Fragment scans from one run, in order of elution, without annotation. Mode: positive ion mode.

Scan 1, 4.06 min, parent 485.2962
| m/z (Th) | Abundance |
| :--- | :--- |
| 412.2859 | 100 |
| 337.2533 | 58 |
| 470.2874 | 43 |
| 466.3143 | 41 |
| 319.2389 | 38 |
| 413.2702 | 35 |
| 338.2549 | 29 |
| 448.3077 | 26 |
| 467.3162 | 25 |
| 227.1448 | 25 |
| 241.1915 | 25 |
| 430.2992 | 21 |
| 476.2881 | 20 |
| 209.1279 | 18 |
| 225.1669 | 18 |
| 137.0924 | 16 |
| 213.1617 | 16 |
| 249.1415 | 14 |

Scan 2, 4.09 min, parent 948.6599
| m/z (Th) | Abundance |
| :--- | :--- |
| 488.2986 | 100 |
| 430.2923 | 34 |
| 504.2635 | 31 |
| 412.2827 | 29 |
| 466.3179 | 23 |
| 448.3100 | 16 |
| 931.6268 | 14 |
| 483.3425 | 14 |
| 489.2972 | 13 |
| 413.2858 | 12 |
| 508.2435 | 11 |
| 505.2687 | 10 |
| 718.4437 | 10 |
| 337.2562 | 9 |
| 932.6199 | 9 |
| 338.2634 | 8 |
| 504.7613 | 8 |
| 449.3077 | 8 |

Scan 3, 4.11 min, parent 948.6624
| m/z (Th) | Abundance |
| :--- | :--- |
| 488.2966 | 100 |
| 412.2880 | 29 |
| 932.6302 | 26 |
| 466.3176 | 25 |
| 413.2896 | 22 |
| 717.9359 | 20 |
| 483.3450 | 20 |
| 337.2599 | 19 |
| 489.2997 | 17 |
| 430.2965 | 16 |
| 931.6251 | 14 |
| 718.4482 | 14 |
| 467.3173 | 12 |
| 319.2384 | 10 |
| 504.2624 | 9 |
| 545.2518 | 8 |
| 449.3126 | 7 |
| 484.3360 | 5 |

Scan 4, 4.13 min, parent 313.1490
| m/z (Th) | Abundance |
| :--- | :--- |
| 313.1458 | 100 |
| 296.1166 | 27 |
| 297.1227 | 10 |
| 220.0858 | 10 |
| 137.1161 | 6 |
| 311.1442 | 5 |
| 189.1243 | 5 |
| 251.1219 | 5 |
| 157.1004 | 5 |
| 193.0733 | 4 |
| 298.1243 | 4 |
| 195.0882 | 3 |
| 221.0889 | 3 |

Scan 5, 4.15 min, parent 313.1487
| m/z (Th) | Abundance |
| :--- | :--- |
| 313.1447 | 100 |
| 296.1190 | 58 |
| 220.0880 | 23 |
| 297.1207 | 13 |
| 94.0624 | 5 |
| 195.0903 | 3 |
| 193.0804 | 3 |
| 269.1074 | 3 |
| 293.2189 | 3 |
| 221.0906 | 3 |
| 298.1334 | 3 |
| 128.9892 | 2 |
| 290.0909 | 2 |
| 117.0544 | 2 |
| 135.0489 | 2 |
| 295.1096 | 2 |
| 167.0729 | 2 |
| 279.0968 | 2 |

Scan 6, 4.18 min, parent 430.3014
| m/z (Th) | Abundance |
| :--- | :--- |
| 412.2856 | 100 |
| 430.2953 | 33 |
| 413.2864 | 30 |
| 337.2520 | 24 |
| 209.1352 | 18 |
| 159.1219 | 12 |
| 319.2446 | 12 |
| 199.1481 | 12 |
| 171.1142 | 11 |
| 279.2130 | 10 |
| 201.1610 | 10 |
| 145.1043 | 10 |
| 157.1014 | 9 |
| 175.1466 | 9 |
| 338.2566 | 9 |
| 169.0996 | 9 |
| 414.2956 | 7 |
| 175.1115 | 7 |

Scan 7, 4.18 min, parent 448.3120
| m/z (Th) | Abundance |
| :--- | :--- |
| 412.2845 | 100 |
| 337.2518 | 26 |
| 413.2880 | 25 |
| 430.2966 | 24 |
| 229.1539 | 15 |
| 211.1439 | 14 |
| 227.1406 | 13 |
| 319.2437 | 13 |
| 209.1320 | 10 |
| 431.2972 | 8 |
| 201.1649 | 8 |
| 133.1006 | 8 |
| 147.1189 | 8 |
| 213.1632 | 8 |
| 269.1362 | 6 |
| 155.0872 | 6 |
| 227.1763 | 6 |
| 395.2831 | 6 |

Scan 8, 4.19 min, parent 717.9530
| m/z (Th) | Abundance |
| :--- | :--- |
| 504.2634 | 100 |
| 412.2842 | 81 |
| 466.3176 | 49 |
| 337.2523 | 31 |
| 717.9428 | 28 |
| 505.2658 | 26 |
| 413.2874 | 25 |
| 430.2953 | 25 |
| 488.2980 | 20 |
| 467.3220 | 20 |
| 522.2720 | 18 |
| 448.3055 | 16 |
| 506.2642 | 11 |
| 485.2874 | 10 |
| 431.2901 | 8 |
| 489.2966 | 8 |
| 319.2423 | 7 |
| 209.1285 | 7 |

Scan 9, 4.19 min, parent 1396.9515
| m/z (Th) | Abundance |
| :--- | :--- |
| 466.3152 | 100 |
| 931.6251 | 66 |
| 430.2949 | 63 |
| 448.3058 | 39 |
| 932.6285 | 34 |
| 467.3200 | 24 |
| 412.2836 | 23 |
| 431.2983 | 21 |
| 449.3096 | 12 |
| 933.6318 | 9 |
| 413.2884 | 7 |
| 934.6360 | 6 |
| 468.3261 | 6 |
| 337.2560 | 5 |
| 432.2995 | 3 |
| 450.3093 | 3 |

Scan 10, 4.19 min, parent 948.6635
| m/z (Th) | Abundance |
| :--- | :--- |
| 488.2986 | 100 |
| 412.2841 | 35 |
| 489.3016 | 20 |
| 430.2932 | 19 |
| 504.2644 | 15 |
| 931.6234 | 12 |
| 413.2868 | 11 |
| 932.6284 | 10 |
| 448.3053 | 10 |
| 337.2507 | 9 |
| 466.3164 | 9 |
| 717.9470 | 7 |
| 483.3448 | 6 |
| 948.6534 | 6 |
| 431.3003 | 5 |
| 467.3238 | 4 |
| 505.2722 | 4 |
| 933.6267 | 4 |

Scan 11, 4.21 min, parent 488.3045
| m/z (Th) | Abundance |
| :--- | :--- |
| 488.3005 | 100 |
| 470.2868 | 11 |
| 412.2864 | 10 |
| 430.2915 | 7 |
| 413.2760 | 6 |
| 485.2830 | 4 |
| 466.3159 | 4 |
| 477.2941 | 4 |
| 227.1393 | 4 |
| 275.1285 | 3 |
| 431.2953 | 3 |
| 449.3226 | 3 |
| 472.3003 | 3 |
| 414.2715 | 3 |
| 485.7879 | 3 |
| 415.2638 | 3 |
| 338.2558 | 3 |
| 395.2640 | 3 |

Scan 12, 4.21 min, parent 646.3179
| m/z (Th) | Abundance |
| :--- | :--- |
| 628.2991 | 100 |
| 630.3020 | 42 |
| 629.3046 | 27 |
| 631.3000 | 23 |
| 244.1308 | 19 |
| 224.0474 | 19 |
| 646.3121 | 15 |
| 280.1102 | 14 |
| 184.0975 | 14 |
| 189.0778 | 12 |
| 560.2941 | 9 |
| 276.1562 | 9 |
| 116.0699 | 7 |
| 227.1002 | 7 |
| 632.3115 | 7 |
| 282.1069 | 7 |
| 226.0478 | 6 |
| 344.1664 | 6 |

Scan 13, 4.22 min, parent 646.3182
| m/z (Th) | Abundance |
| :--- | :--- |
| 628.3008 | 100 |
| 629.3002 | 62 |
| 224.0479 | 49 |
| 280.1114 | 43 |
| 630.2968 | 42 |
| 244.1337 | 38 |
| 276.1594 | 30 |
| 124.0376 | 22 |
| 147.0800 | 19 |
| 631.2943 | 19 |
| 184.0979 | 18 |
| 245.1406 | 17 |
| 282.1069 | 17 |
| 116.0702 | 17 |
| 226.0451 | 15 |
| 277.1596 | 15 |
| 254.1297 | 14 |
| 174.1143 | 13 |

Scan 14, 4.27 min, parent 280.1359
| m/z (Th) | Abundance |
| :--- | :--- |
| 280.1329 | 100 |
| 237.1134 | 16 |
| 223.1028 | 14 |
| 253.1417 | 11 |
| 163.1102 | 10 |
| 176.1339 | 9 |
| 236.9654 | 9 |
| 257.1041 | 9 |
| 223.1453 | 9 |
| 261.1362 | 8 |
| 197.0410 | 8 |
| 270.1258 | 8 |
| 153.0386 | 7 |
| 269.1479 | 7 |
| 210.0907 | 7 |
| 172.0781 | 7 |
| 278.1195 | 6 |
| 208.1089 | 6 |

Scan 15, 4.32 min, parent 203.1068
| m/z (Th) | Abundance |
| :--- | :--- |
| 203.1031 | 100 |
| 178.1218 | 12 |
| 187.1465 | 9 |
| 185.1034 | 9 |
| 69.9995 | 9 |
| 91.0547 | 8 |
| 140.0354 | 8 |
| 174.0892 | 8 |
| 109.0975 | 8 |
| 145.0999 | 6 |
| 119.0833 | 5 |

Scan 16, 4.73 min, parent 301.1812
| m/z (Th) | Abundance |
| :--- | :--- |
| 256.2644 | 100 |
| 249.1405 | 35 |
| 286.2758 | 33 |
| 122.0821 | 33 |
| 283.2319 | 31 |
| 299.1530 | 28 |
| 183.1227 | 27 |
| 278.1507 | 24 |
| 118.0852 | 23 |
| 251.1271 | 22 |
| 123.0834 | 19 |
| 194.1526 | 19 |
| 213.0757 | 18 |
| 205.1308 | 16 |
| 267.1606 | 16 |

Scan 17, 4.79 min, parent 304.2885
| m/z (Th) | Abundance |
| :--- | :--- |
| 304.2848 | 100 |
| 256.2636 | 37 |
| 257.2661 | 9 |
| 286.2700 | 5 |
| 118.0859 | 4 |
| 122.0809 | 4 |
| 258.2710 | 2 |
| 88.0761 | 2 |
| 297.0969 | 2 |
| 302.2696 | 2 |
| 229.0636 | 1 |
| 112.1199 | 1 |
| 121.0667 | 1 |
| 158.0975 | 1 |
| 87.9409 | 1 |
| 289.1397 | 1 |
| 135.1152 | 1 |
| 273.1647 | 1 |

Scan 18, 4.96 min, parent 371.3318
| m/z (Th) | Abundance |
| :--- | :--- |
| 268.2653 | 100 |
| 269.2678 | 22 |
| 369.1907 | 11 |
| 207.0535 | 9 |
| 177.0115 | 9 |
| 140.1078 | 9 |
| 319.1035 | 9 |
| 314.9321 | 9 |
| 123.0862 | 9 |
| 273.1041 | 9 |
| 130.0620 | 8 |
| 211.2137 | 8 |
| 291.1758 | 8 |
| 286.0639 | 8 |
| 300.9349 | 8 |
| 369.3065 | 7 |
| 172.1331 | 6 |
| 323.0863 | 6 |

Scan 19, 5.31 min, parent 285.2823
| m/z (Th) | Abundance |
| :--- | :--- |
| 131.0852 | 100 |
| 213.1208 | 78 |
| 186.1002 | 76 |
| 267.0912 | 74 |
| 283.1750 | 65 |
| 117.0714 | 55 |
| 184.1682 | 55 |
| 129.0707 | 51 |
| 175.1478 | 50 |

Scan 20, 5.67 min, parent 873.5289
| m/z (Th) | Abundance |
| :--- | :--- |
| 595.3312 | 100 |
| 335.1532 | 50 |
| 353.1639 | 47 |
| 596.3326 | 30 |
| 317.1424 | 25 |
| 336.1563 | 21 |
| 539.2670 | 19 |
| 873.5227 | 15 |
| 354.1598 | 12 |
| 599.3083 | 10 |
| 483.2145 | 8 |
| 318.1432 | 8 |
| 595.4097 | 8 |
| 597.3395 | 7 |
| 614.3475 | 7 |
| 615.3631 | 7 |
| 472.3857 | 7 |
| 443.2655 | 7 |

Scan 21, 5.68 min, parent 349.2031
| m/z (Th) | Abundance |
| :--- | :--- |
| 347.2506 | 100 |
| 347.2200 | 83 |
| 347.1921 | 75 |
| 177.1144 | 70 |
| 309.1732 | 51 |
| 171.0993 | 40 |
| 279.0881 | 37 |

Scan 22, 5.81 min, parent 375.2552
| m/z (Th) | Abundance |
| :--- | :--- |
| 375.2504 | 100 |
| 140.1081 | 76 |
| 232.0862 | 75 |
| 172.9363 | 52 |
| 149.0938 | 46 |
| 121.1029 | 42 |
| 355.1721 | 41 |
| 105.0685 | 37 |
| 357.2014 | 37 |
| 331.2214 | 33 |
| 141.1126 | 32 |
| 373.2411 | 30 |

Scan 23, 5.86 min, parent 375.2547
| m/z (Th) | Abundance |
| :--- | :--- |
| 140.1073 | 100 |
| 373.2386 | 85 |
| 352.1134 | 74 |
| 185.0727 | 72 |
| 240.0988 | 61 |
| 373.1906 | 58 |
| 149.0904 | 57 |
| 176.0446 | 49 |
| 356.1988 | 47 |

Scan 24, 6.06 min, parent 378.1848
| m/z (Th) | Abundance |
| :--- | :--- |
| 378.1815 | 100 |
| 93.0698 | 10 |
| 95.0448 | 7 |
| 273.0991 | 7 |
| 252.7542 | 6 |
| 299.2003 | 5 |
| 376.2500 | 5 |

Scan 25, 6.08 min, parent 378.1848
| m/z (Th) | Abundance |
| :--- | :--- |
| 378.1807 | 100 |
| 309.1323 | 6 |
| 125.0511 | 6 |
| 143.0879 | 6 |
| 358.2228 | 5 |
| 345.2035 | 4 |

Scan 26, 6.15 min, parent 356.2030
| m/z (Th) | Abundance |
| :--- | :--- |
| 131.0843 | 100 |
| 140.1065 | 74 |
| 149.0960 | 65 |
| 356.1984 | 62 |
| 107.0857 | 52 |
| 121.0993 | 47 |
| 154.1244 | 34 |
| 95.0839 | 33 |
| 123.0798 | 22 |
| 127.0299 | 20 |
| 172.1296 | 18 |
| 185.0726 | 17 |
| 155.1087 | 15 |
| 202.0984 | 14 |
| 121.0645 | 13 |
| 186.0797 | 13 |
| 324.1755 | 13 |
| 147.1172 | 12 |

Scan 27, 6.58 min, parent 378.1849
| m/z (Th) | Abundance |
| :--- | :--- |
| 378.1808 | 100 |
| 375.2566 | 8 |
| 376.2403 | 7 |
| 331.2118 | 6 |
| 313.2035 | 5 |
| 227.2162 | 5 |
| 290.9111 | 5 |
| 73.9541 | 5 |
| 130.0733 | 5 |
| 277.2141 | 4 |
| 105.0661 | 4 |
| 147.1172 | 3 |

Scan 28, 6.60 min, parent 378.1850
| m/z (Th) | Abundance |
| :--- | :--- |
| 378.1807 | 100 |
| 375.2565 | 10 |
| 376.2482 | 10 |
| 311.1877 | 5 |
| 330.1647 | 5 |
| 358.7422 | 4 |
| 375.6736 | 4 |
| 238.1980 | 4 |
| 153.0603 | 4 |
| 123.0775 | 4 |
| 348.0388 | 4 |
| 239.0951 | 4 |
| 233.0346 | 4 |
| 107.0827 | 4 |
| 231.2069 | 3 |
| 122.0573 | 3 |
| 358.1768 | 3 |
| 275.1599 | 3 |

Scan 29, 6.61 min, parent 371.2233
| m/z (Th) | Abundance |
| :--- | :--- |
| 356.1956 | 100 |
| 342.2177 | 55 |
| 119.0876 | 54 |
| 140.0472 | 48 |
| 152.0549 | 48 |
| 371.2235 | 44 |
| 166.0669 | 41 |
| 145.0996 | 36 |
| 232.9964 | 36 |
| 95.0858 | 32 |
| 97.0086 | 32 |
| 132.0899 | 30 |
| 139.0541 | 30 |
| 261.1693 | 30 |
| 121.1021 | 27 |
| 357.2165 | 27 |
| 140.1043 | 25 |
| 369.1997 | 25 |

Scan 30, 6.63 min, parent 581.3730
| m/z (Th) | Abundance |
| :--- | :--- |
| 581.3687 | 100 |
| 230.1186 | 10 |
| 424.3783 | 7 |
| 525.1107 | 7 |
| 200.1046 | 7 |
| 378.1726 | 6 |
| 243.1230 | 5 |
| 469.2595 | 5 |
| 287.1317 | 4 |

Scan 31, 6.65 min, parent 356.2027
| m/z (Th) | Abundance |
| :--- | :--- |
| 149.0971 | 100 |
| 356.2004 | 84 |
| 140.1073 | 76 |
| 121.1009 | 65 |
| 131.0861 | 53 |
| 107.0848 | 37 |
| 172.1320 | 32 |
| 127.0310 | 29 |
| 123.0799 | 27 |
| 312.2552 | 26 |
| 185.0748 | 24 |
| 154.1232 | 23 |
| 354.2640 | 23 |
| 182.1178 | 21 |
| 95.0851 | 20 |
| 157.0770 | 16 |
| 91.0537 | 16 |
| 200.1288 | 14 |

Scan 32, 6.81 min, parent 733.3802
| m/z (Th) | Abundance |
| :--- | :--- |
| 378.1812 | 100 |
| 380.1776 | 44 |
| 379.1832 | 26 |
| 381.1846 | 14 |

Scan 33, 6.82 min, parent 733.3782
| m/z (Th) | Abundance |
| :--- | :--- |
| 378.1817 | 100 |
| 380.1779 | 31 |
| 379.1838 | 23 |
| 381.1790 | 7 |

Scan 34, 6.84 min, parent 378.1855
| m/z (Th) | Abundance |
| :--- | :--- |
| 378.1818 | 100 |
| 376.1712 | 2 |
| 376.6702 | 2 |
| 376.2521 | 1 |
| 339.1959 | 1 |
| 178.0534 | 1 |
| 357.1876 | 1 |
| 375.6706 | 1 |
| 321.0427 | 1 |

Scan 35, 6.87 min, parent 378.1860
| m/z (Th) | Abundance |
| :--- | :--- |
| 378.1818 | 100 |
| 376.1738 | 2 |
| 376.6719 | 2 |
| 375.6710 | 1 |
| 375.1729 | 1 |
| 376.2483 | 1 |
| 357.6945 | 1 |
| 357.1775 | 1 |
| 214.0797 | 1 |
| 375.2504 | 1 |
| 141.1117 | 1 |

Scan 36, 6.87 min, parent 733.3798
| m/z (Th) | Abundance |
| :--- | :--- |
| 378.1822 | 100 |
| 380.1795 | 25 |
| 379.1843 | 18 |
| 381.1825 | 5 |

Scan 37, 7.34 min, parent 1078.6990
| m/z (Th) | Abundance |
| :--- | :--- |
| 1078.6873 | 100 |
| 686.2344 | 4 |
| 1058.7146 | 4 |
| 677.6547 | 4 |
| 114.0553 | 3 |

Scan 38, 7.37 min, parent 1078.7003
| m/z (Th) | Abundance |
| :--- | :--- |
| 1078.6870 | 100 |
| 1078.3895 | 5 |

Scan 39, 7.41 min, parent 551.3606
| m/z (Th) | Abundance |
| :--- | :--- |
| 551.3530 | 100 |
| 191.9685 | 16 |
| 112.0210 | 15 |
| 548.3312 | 11 |
| 190.9793 | 11 |
| 291.1761 | 10 |
| 493.1678 | 10 |
| 124.9756 | 9 |
| 338.3862 | 9 |
| 189.9778 | 9 |
| 171.0692 | 8 |
| 227.2075 | 8 |
| 272.0289 | 8 |
| 549.3207 | 8 |
| 140.1038 | 8 |
| 470.3054 | 6 |
| 287.1492 | 6 |
| 547.8282 | 6 |

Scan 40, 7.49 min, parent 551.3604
| m/z (Th) | Abundance |
| :--- | :--- |
| 551.3554 | 100 |
| 279.1591 | 10 |
| 425.2079 | 9 |
| 395.2953 | 6 |
| 277.0988 | 6 |
| 293.1356 | 5 |

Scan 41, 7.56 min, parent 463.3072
| m/z (Th) | Abundance |
| :--- | :--- |
| 463.3023 | 100 |
| 134.0965 | 44 |
| 219.0945 | 35 |
| 179.0029 | 23 |
| 242.9718 | 19 |
| 180.9993 | 17 |
| 188.0542 | 16 |
| 171.0203 | 13 |
| 208.9942 | 12 |
| 206.9972 | 11 |
| 143.0244 | 10 |
| 145.0201 | 10 |
| 230.1335 | 10 |
| 461.2603 | 9 |
| 244.9697 | 9 |
| 220.0978 | 7 |
| 180.0034 | 7 |
| 419.2254 | 6 |

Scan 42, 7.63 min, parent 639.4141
| m/z (Th) | Abundance |
| :--- | :--- |
| 639.4075 | 100 |
| 331.2226 | 13 |
| 327.1326 | 5 |
| 332.2188 | 5 |
| 353.2040 | 4 |
| 278.1773 | 4 |
| 392.2743 | 4 |
| 301.1429 | 4 |
| 553.3068 | 3 |
| 338.0476 | 3 |
| 637.3672 | 3 |

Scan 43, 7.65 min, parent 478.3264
| m/z (Th) | Abundance |
| :--- | :--- |
| 478.3227 | 100 |
| 434.2580 | 15 |
| 449.2816 | 8 |
| 435.2704 | 7 |
| 450.2811 | 5 |
| 211.0851 | 3 |
| 314.1844 | 3 |
| 157.1114 | 3 |
| 342.7020 | 3 |
| 195.0670 | 3 |
| 258.1388 | 3 |
| 330.2010 | 3 |
| 405.2267 | 3 |
| 329.2184 | 3 |
| 308.2157 | 2 |
| 435.2073 | 2 |
| 476.2973 | 2 |
| 285.1450 | 2 |

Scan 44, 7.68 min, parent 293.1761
| m/z (Th) | Abundance |
| :--- | :--- |
| 293.1721 | 100 |
| 169.0175 | 11 |
| 289.1445 | 11 |
| 182.0442 | 10 |
| 226.0993 | 8 |
| 209.1304 | 8 |
| 205.0977 | 7 |
| 118.0517 | 7 |
| 235.1502 | 6 |
| 291.1889 | 5 |
| 221.1166 | 5 |
| 149.1318 | 5 |

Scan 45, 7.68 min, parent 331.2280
| m/z (Th) | Abundance |
| :--- | :--- |
| 331.2247 | 100 |
| 289.1477 | 10 |
| 329.1942 | 7 |
| 307.1576 | 6 |
| 329.2509 | 6 |
| 196.1627 | 5 |
| 328.6906 | 4 |
| 139.0035 | 4 |
| 240.2665 | 3 |

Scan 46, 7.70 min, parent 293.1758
| m/z (Th) | Abundance |
| :--- | :--- |
| 181.0474 | 100 |
| 182.0436 | 79 |
| 199.0787 | 54 |
| 289.1613 | 45 |
| 291.2034 | 43 |
| 109.0984 | 37 |
| 147.0327 | 35 |

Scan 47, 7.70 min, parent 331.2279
| m/z (Th) | Abundance |
| :--- | :--- |
| 331.2239 | 100 |
| 307.1568 | 10 |
| 240.2661 | 9 |
| 328.6906 | 8 |
| 263.2441 | 7 |
| 173.1326 | 7 |
| 209.1390 | 7 |
| 265.1513 | 7 |
| 161.0647 | 6 |
| 293.1657 | 6 |
| 241.2723 | 5 |
| 329.1620 | 5 |
| 329.2506 | 4 |

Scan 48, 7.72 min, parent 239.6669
| m/z (Th) | Abundance |
| :--- | :--- |
| 204.1185 | 100 |
| 218.1354 | 93 |
| 225.1425 | 41 |
| 189.0985 | 25 |
| 196.1046 | 20 |
| 140.0989 | 15 |
| 203.1090 | 13 |
| 143.0742 | 11 |
| 165.1018 | 10 |
| 181.0879 | 10 |
| 170.0923 | 10 |
| 155.0773 | 10 |
| 150.0791 | 9 |
| 149.0615 | 8 |
| 157.0898 | 8 |
| 183.1802 | 8 |
| 225.0479 | 8 |
| 135.0835 | 7 |

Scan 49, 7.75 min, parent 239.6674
| m/z (Th) | Abundance |
| :--- | :--- |
| 218.1349 | 100 |
| 204.1203 | 92 |
| 225.1448 | 66 |
| 189.0983 | 29 |
| 151.0875 | 28 |
| 165.1034 | 23 |
| 203.1132 | 13 |
| 182.0893 | 13 |
| 190.1022 | 12 |
| 157.0904 | 12 |
| 143.0764 | 11 |
| 196.1051 | 11 |
| 149.0580 | 9 |
| 219.1376 | 9 |
| 123.0529 | 8 |
| 160.9483 | 7 |
| 132.0837 | 7 |
| 224.8091 | 7 |

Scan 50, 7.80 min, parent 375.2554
| m/z (Th) | Abundance |
| :--- | :--- |
| 375.2520 | 100 |
| 373.2945 | 6 |
| 237.0945 | 5 |
| 262.1453 | 5 |
| 249.1188 | 5 |
| 311.1566 | 5 |
| 166.0790 | 4 |
| 123.1183 | 4 |
| 207.1462 | 4 |
| 105.0706 | 4 |
| 248.1234 | 4 |
| 307.1567 | 4 |
| 373.2229 | 4 |
| 135.1196 | 3 |
| 315.1866 | 3 |

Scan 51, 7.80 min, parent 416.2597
| m/z (Th) | Abundance |
| :--- | :--- |
| 416.2606 | 100 |
| 165.0901 | 67 |
| 135.0813 | 55 |
| 413.2704 | 51 |
| 171.0650 | 50 |
| 414.2706 | 49 |
| 271.1568 | 45 |
| 333.1695 | 44 |
| 260.1783 | 42 |
| 256.1552 | 41 |
| 332.1627 | 41 |
| 397.3076 | 30 |
| 398.3283 | 30 |
| 331.2198 | 29 |

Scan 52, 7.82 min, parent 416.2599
| m/z (Th) | Abundance |
| :--- | :--- |
| 416.2569 | 100 |
| 413.2747 | 65 |
| 271.1469 | 52 |
| 413.2470 | 48 |
| 397.3232 | 44 |
| 142.0621 | 44 |
| 149.0941 | 44 |
| 200.1149 | 40 |
| 333.1661 | 36 |
| 272.1588 | 35 |
| 315.1859 | 35 |
| 289.1459 | 32 |
| 293.1357 | 31 |

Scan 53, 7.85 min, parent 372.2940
| m/z (Th) | Abundance |
| :--- | :--- |
| 227.1286 | 100 |
| 372.2889 | 55 |
| 240.1050 | 31 |
| 165.0961 | 28 |
| 166.8786 | 27 |
| 105.0683 | 26 |
| 241.1200 | 25 |
| 256.1011 | 25 |
| 258.1817 | 24 |
| 274.1837 | 22 |
| 316.1889 | 22 |
| 209.1258 | 19 |
| 307.1664 | 18 |
| 259.1763 | 17 |
| 260.1992 | 17 |

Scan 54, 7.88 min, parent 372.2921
| m/z (Th) | Abundance |
| :--- | :--- |
| 372.2875 | 100 |
| 218.1374 | 85 |
| 207.1279 | 59 |
| 105.0683 | 57 |
| 260.2027 | 55 |
| 315.1884 | 54 |
| 258.1870 | 49 |
| 137.0298 | 47 |
| 121.0996 | 44 |
| 312.1516 | 44 |
| 275.0613 | 44 |
| 346.1195 | 44 |
| 236.1398 | 43 |
| 165.0837 | 37 |
| 289.1325 | 37 |
| 268.2647 | 35 |
| 178.0701 | 30 |
| 332.2107 | 30 |

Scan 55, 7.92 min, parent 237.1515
| m/z (Th) | Abundance |
| :--- | :--- |
| 225.1447 | 100 |
| 218.1344 | 76 |
| 196.1050 | 31 |
| 226.1451 | 22 |
| 204.1188 | 21 |
| 129.0567 | 19 |
| 155.0713 | 19 |
| 137.0708 | 18 |
| 135.0488 | 17 |
| 132.0825 | 15 |
| 174.0830 | 15 |
| 229.0881 | 15 |
| 163.1100 | 14 |
| 107.0485 | 13 |
| 165.1060 | 12 |
| 230.0981 | 11 |
| 183.0606 | 11 |
| 136.0662 | 10 |

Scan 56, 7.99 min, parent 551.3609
| m/z (Th) | Abundance |
| :--- | :--- |
| 551.3533 | 100 |
| 294.1784 | 13 |
| 549.3325 | 10 |
| 168.9196 | 8 |
| 404.2324 | 8 |
| 311.1707 | 8 |
| 548.8665 | 8 |
| 279.1559 | 7 |
| 138.0669 | 7 |
| 492.3000 | 7 |
| 416.2504 | 6 |
| 217.1207 | 6 |
| 287.1619 | 5 |

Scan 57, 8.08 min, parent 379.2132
| m/z (Th) | Abundance |
| :--- | :--- |
| 379.2090 | 100 |
| 95.0874 | 14 |
| 105.0680 | 12 |
| 313.2012 | 10 |
| 267.0913 | 9 |
| 284.2064 | 9 |
| 125.0618 | 8 |
| 267.1823 | 8 |
| 158.1069 | 8 |
| 168.0957 | 8 |
| 143.0686 | 7 |
| 363.3069 | 7 |
| 323.0139 | 7 |
| 149.0192 | 7 |
| 221.0421 | 6 |
| 331.2045 | 6 |
| 377.2314 | 5 |
| 301.1524 | 5 |

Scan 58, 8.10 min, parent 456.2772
| m/z (Th) | Abundance |
| :--- | :--- |
| 456.2719 | 100 |
| 246.0735 | 15 |
| 248.0885 | 5 |
| 247.0779 | 3 |
| 283.1148 | 3 |
| 249.0894 | 3 |
| 248.1215 | 2 |
| 453.3296 | 2 |
| 274.9460 | 2 |
| 333.2254 | 2 |
| 441.3358 | 1 |
| 453.2733 | 1 |
| 265.1771 | 1 |
| 139.0695 | 1 |
| 241.0603 | 1 |
| 247.2071 | 1 |
| 337.2274 | 1 |
| 438.2497 | 1 |

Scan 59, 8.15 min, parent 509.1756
| m/z (Th) | Abundance |
| :--- | :--- |
| 507.1701 | 100 |
| 367.2250 | 31 |
| 427.2468 | 14 |
| 507.3283 | 11 |
| 368.2280 | 10 |
| 145.1010 | 10 |
| 187.1483 | 10 |
| 202.1683 | 8 |
| 133.1051 | 7 |
| 173.1308 | 6 |
| 131.0835 | 6 |
| 160.1168 | 6 |
| 107.0855 | 6 |
| 201.1616 | 6 |
| 121.1029 | 6 |
| 159.1175 | 6 |
| 199.1530 | 5 |
| 413.2571 | 5 |

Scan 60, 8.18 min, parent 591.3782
| m/z (Th) | Abundance |
| :--- | :--- |
| 315.1603 | 100 |
| 316.1640 | 27 |
| 333.1758 | 14 |
| 589.4331 | 8 |
| 317.1732 | 6 |
| 318.1497 | 5 |
| 376.2235 | 5 |
| 416.2625 | 4 |
| 319.1567 | 4 |

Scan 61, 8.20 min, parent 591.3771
| m/z (Th) | Abundance |
| :--- | :--- |
| 315.1639 | 100 |
| 316.1671 | 25 |
| 333.1744 | 23 |
| 334.1765 | 12 |
| 293.1694 | 6 |
| 317.1646 | 6 |
| 316.9758 | 5 |
| 335.2124 | 4 |
| 300.1884 | 4 |
| 299.1844 | 4 |
| 319.1642 | 4 |
| 321.2394 | 4 |
| 267.1246 | 4 |
| 589.4246 | 4 |
| 351.1752 | 4 |

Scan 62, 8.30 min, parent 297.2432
| m/z (Th) | Abundance |
| :--- | :--- |
| 297.2405 | 100 |
| 263.2375 | 10 |
| 277.2128 | 9 |
| 295.1429 | 8 |
| 257.2446 | 6 |
| 155.1472 | 6 |
| 195.1266 | 6 |
| 133.0996 | 5 |
| 95.0832 | 4 |
| 295.1789 | 4 |

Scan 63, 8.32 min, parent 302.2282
| m/z (Th) | Abundance |
| :--- | :--- |
| 302.2249 | 100 |
| 102.0908 | 13 |
| 218.1645 | 4 |
| 182.1900 | 4 |
| 220.1672 | 3 |
| 103.0980 | 3 |
| 300.2082 | 2 |
| 159.1165 | 2 |
| 109.1005 | 2 |
| 157.1039 | 2 |
| 110.9249 | 2 |
| 267.2639 | 2 |
| 145.1028 | 2 |
| 117.0652 | 2 |
| 258.1419 | 2 |
| 175.0957 | 2 |
| 144.0935 | 2 |
| 147.1149 | 2 |

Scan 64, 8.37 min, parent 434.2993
| m/z (Th) | Abundance |
| :--- | :--- |
| 315.1637 | 100 |
| 316.1694 | 26 |
| 333.1753 | 21 |
| 277.2153 | 16 |
| 177.1293 | 9 |
| 334.1766 | 9 |
| 105.0682 | 8 |
| 434.2995 | 8 |
| 215.1499 | 7 |
| 145.1029 | 6 |
| 259.2026 | 5 |
| 431.2637 | 5 |
| 71.9836 | 5 |
| 231.2272 | 5 |
| 319.1543 | 5 |
| 321.1935 | 5 |
| 109.1029 | 5 |
| 277.1601 | 5 |

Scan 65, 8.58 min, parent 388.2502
| m/z (Th) | Abundance |
| :--- | :--- |
| 388.2458 | 100 |
| 149.0226 | 11 |
| 386.2986 | 7 |
| 105.0665 | 7 |
| 148.1115 | 7 |
| 167.1051 | 5 |
| 291.1580 | 4 |
| 386.2391 | 4 |
| 176.1081 | 4 |
| 276.1159 | 4 |
| 121.0995 | 4 |
| 386.3596 | 3 |
| 203.1144 | 3 |
| 252.0905 | 3 |
| 309.1719 | 3 |
| 149.0960 | 2 |
| 159.1156 | 2 |
| 158.0992 | 2 |

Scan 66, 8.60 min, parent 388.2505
| m/z (Th) | Abundance |
| :--- | :--- |
| 388.2466 | 100 |
| 176.1056 | 11 |
| 149.0239 | 10 |
| 276.1225 | 7 |
| 149.0964 | 5 |
| 121.1006 | 5 |
| 194.1182 | 5 |
| 350.2353 | 5 |
| 385.7006 | 4 |
| 160.0668 | 4 |
| 93.0699 | 4 |
| 107.0883 | 4 |
| 203.1516 | 4 |
| 106.0674 | 3 |
| 109.1018 | 3 |
| 146.0964 | 3 |
| 295.2251 | 3 |
| 284.2137 | 3 |

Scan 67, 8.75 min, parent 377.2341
| m/z (Th) | Abundance |
| :--- | :--- |
| 377.2290 | 100 |
| 121.0636 | 19 |
| 341.1773 | 19 |
| 105.0681 | 12 |
| 375.3057 | 12 |
| 375.2766 | 12 |
| 162.0378 | 9 |
| 159.1158 | 9 |
| 171.1147 | 9 |
| 128.0647 | 8 |
| 242.0316 | 8 |
| 287.2374 | 8 |
| 193.0554 | 6 |
| 375.2110 | 6 |
| 342.1904 | 5 |

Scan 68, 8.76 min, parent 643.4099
| m/z (Th) | Abundance |
| :--- | :--- |
| 341.1797 | 100 |
| 342.1827 | 23 |
| 359.1910 | 12 |
| 340.9772 | 4 |
| 360.1862 | 4 |
| 641.3192 | 4 |
| 343.1871 | 4 |
| 279.0502 | 4 |
| 345.1801 | 4 |
| 233.0753 | 3 |
| 500.3169 | 3 |
| 346.1857 | 3 |

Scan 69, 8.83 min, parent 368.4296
| m/z (Th) | Abundance |
| :--- | :--- |
| 368.4264 | 100 |
| 194.1177 | 69 |
| 212.1292 | 50 |
| 176.1071 | 49 |
| 148.1132 | 20 |
| 134.0941 | 18 |
| 324.2532 | 18 |
| 254.1358 | 16 |
| 256.3014 | 15 |
| 105.0655 | 14 |
| 149.0914 | 13 |
| 167.1081 | 13 |
| 125.0598 | 12 |
| 121.1004 | 11 |
| 195.1206 | 11 |
| 133.0869 | 10 |
| 309.2120 | 8 |
| 107.0880 | 8 |

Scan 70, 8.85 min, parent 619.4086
| m/z (Th) | Abundance |
| :--- | :--- |
| 341.1782 | 100 |
| 342.1804 | 26 |
| 359.1873 | 11 |
| 360.1869 | 9 |
| 317.1786 | 7 |
| 388.2480 | 6 |
| 326.2024 | 5 |
| 245.0921 | 5 |
| 276.8818 | 5 |
| 341.7196 | 5 |
| 208.1969 | 5 |
| 362.2502 | 5 |
| 616.3561 | 5 |
| 327.1506 | 5 |
| 139.0393 | 5 |
| 222.0833 | 5 |
| 123.0487 | 5 |
| 325.1945 | 5 |

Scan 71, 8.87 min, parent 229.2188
| m/z (Th) | Abundance |
| :--- | :--- |
| 229.2166 | 100 |
| 145.1213 | 16 |
| 153.1228 | 14 |
| 111.1177 | 14 |
| 173.1561 | 9 |
| 169.1237 | 8 |
| 209.1890 | 7 |
| 139.1071 | 7 |
| 149.1346 | 6 |
| 103.0761 | 6 |

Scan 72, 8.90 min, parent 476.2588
| m/z (Th) | Abundance |
| :--- | :--- |
| 476.2530 | 100 |
| 474.2828 | 35 |
| 341.1776 | 24 |
| 171.1211 | 13 |
| 175.1131 | 11 |
| 303.2336 | 11 |
| 437.3042 | 11 |
| 342.1814 | 10 |
| 202.1238 | 9 |
| 162.0885 | 8 |
| 175.1537 | 8 |
| 208.1568 | 8 |
| 354.7269 | 8 |
| 473.2598 | 8 |
| 474.2186 | 7 |
| 133.0994 | 7 |
| 177.1221 | 6 |
| 166.0286 | 6 |

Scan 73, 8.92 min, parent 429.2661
| m/z (Th) | Abundance |
| :--- | :--- |
| 429.2608 | 100 |
| 426.2231 | 4 |
| 427.2845 | 4 |
| 147.1171 | 4 |
| 189.0154 | 3 |
| 387.2951 | 3 |
| 155.0985 | 3 |
| 261.1701 | 3 |
| 412.0060 | 3 |
| 427.2365 | 3 |
| 235.1108 | 3 |
| 302.2609 | 3 |
| 171.0039 | 3 |
| 388.2439 | 3 |
| 289.2205 | 3 |
| 152.1146 | 3 |
| 394.2728 | 3 |
| 169.0855 | 2 |

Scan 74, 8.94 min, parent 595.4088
| m/z (Th) | Abundance |
| :--- | :--- |
| 317.1792 | 100 |
| 335.1874 | 43 |
| 318.1864 | 19 |
| 336.1911 | 17 |
| 593.3336 | 9 |
| 340.2025 | 7 |
| 593.3889 | 7 |
| 301.2023 | 5 |
| 319.1815 | 5 |
| 353.1939 | 5 |
| 360.1445 | 5 |
| 262.1674 | 4 |
| 455.8265 | 4 |
| 263.1203 | 4 |
| 321.1679 | 4 |
| 341.1773 | 3 |
| 283.1294 | 3 |

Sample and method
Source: Cyanobacteria
Acquired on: maXis
Preparation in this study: Crude extracts of field-collected cyanobacteria analysed by LC-MS/MS on a Bruker maXis instrument.
Material: field-collected marine cyanobacteria crude extract
Method: maXis LC-MS/MS
Dataset: Marine Cyanobacteria of Panamanian and Red Sea Origin
Accession: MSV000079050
